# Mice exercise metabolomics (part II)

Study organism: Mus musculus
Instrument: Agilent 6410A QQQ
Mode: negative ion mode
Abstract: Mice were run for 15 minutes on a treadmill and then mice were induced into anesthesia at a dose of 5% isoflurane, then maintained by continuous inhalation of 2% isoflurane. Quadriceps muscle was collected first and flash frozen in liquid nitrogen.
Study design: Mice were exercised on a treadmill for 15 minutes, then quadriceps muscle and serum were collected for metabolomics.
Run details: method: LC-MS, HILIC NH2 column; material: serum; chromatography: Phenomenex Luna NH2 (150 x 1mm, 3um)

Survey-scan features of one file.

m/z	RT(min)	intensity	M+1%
270.942	16.92	8.5e2	-
312.899	16.94	1.7e3	-
272.887	16.94	1.5e3	-
252.932	16.94	1.4e3	-
118.956	16.94	1.1e3	-
192.076	16.94	9.2e2	-
294.893	16.94	8.3e2	-
197.004	16.94	7.5e2	-
312.906	16.95	1.5e3	-
198.962	16.95	1.2e3	-
176.941	16.95	1.1e3	-
152.009	16.95	7.3e2	-
143.113	16.97	1.4e3	-
133.004	16.97	9.8e2	-
265.054	16.97	9.2e2	-
193.060	16.99	1.7e3	-
209.074	16.99	1.0e3	-
291.039	16.99	1.0e3	-
423.283	17.00	7.6e2	-
88.993	17.02	8.1e2	-
361.195	17.04	7.4e2	-
325.029	17.05	9.9e2	-
267.070	17.05	9.5e2	-
607.392	17.05	8.1e2	-
335.910	17.05	8.0e2	-
558.071	17.07	7.4e2	-
261.063	17.09	8.6e2	-
134.979	17.12	1.5e3	-
171.144	17.12	1.2e3	-
435.286	17.12	9.9e2	-
132.941	17.12	9.5e2	-
256.244	17.12	8.2e2	-
195.041	17.15	1.2e3	-
254.964	17.15	8.0e2	-
209.941	17.17	1.3e3	-
313.936	17.17	7.7e2	-
268.911	17.19	1.2e3	-
390.257	17.19	1.1e3	-
250.988	17.19	8.4e2	-
330.922	17.20	7.4e2	-
